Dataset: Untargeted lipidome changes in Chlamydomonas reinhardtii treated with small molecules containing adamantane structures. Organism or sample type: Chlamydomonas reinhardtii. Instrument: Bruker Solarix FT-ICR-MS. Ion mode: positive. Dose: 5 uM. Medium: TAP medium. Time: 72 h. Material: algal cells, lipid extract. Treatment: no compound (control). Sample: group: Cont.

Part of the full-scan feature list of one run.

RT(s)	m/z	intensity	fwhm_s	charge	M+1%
1414	458.744	2.0e6	32	2	62
1414	1656.061	1.8e6	5	-	-
1414	824.905	1.8e6	12	-	-
1414	575.496	6.2e6	11	1	41
1414	823.404	5.5e6	10	2	108
1414	1730.642	3.6e6	3	-	-
1414	1705.845	2.9e6	7	-	-
1414	873.514	2.5e6	5	-	-
1414	377.808	2.3e6	16	-	-
1414	893.682	2.0e6	7	-	-
1414	1772.022	1.7e6	6	-	-
1415	1630.964	7.0e6	9	1	124
1415	1730.014	6.9e6	9	1	128
1415	1639.719	6.1e6	5	1	118
1415	812.598	5.9e6	7	1	56
1415	1705.071	5.4e6	13	1	128
1415	1621.001	4.7e6	12	-	-
1415	1647.274	4.3e6	12	-	-
1415	1639.446	4.2e6	9	1	114
1415	1623.008	4.1e6	13	-	-
1415	824.405	4.0e6	10	-	-
1415	823.474	3.8e6	4	1	74
1415	446.711	3.1e6	11	2	69
1415	1687.118	2.5e6	9	1	107
1415	856.563	2.0e6	3	-	-
1416	823.530	6.2e6	11	2	108
1416	1681.076	4.7e6	8	1	86
1416	1778.786	3.7e6	4	1	77
1416	1646.244	3.5e6	9	-	-
1416	1944.880	2.9e6	30	-	-
1416	1780.923	1.9e6	5	-	-
1416	893.941	1.8e6	6	-	-
1416	820.009	1.8e6	7	2	99
1416	1764.804	1.7e6	3	-	-
1416	251.532	1.7e6	5	-	-
1416	1482.912	1.7e6	4	-	-
1416	823.667	5.0e6	11	2	122
1416	467.809	3.4e6	3	-	-
1416	1087.457	3.1e6	5	1	83
1416	1087.406	3.0e6	10	1	80
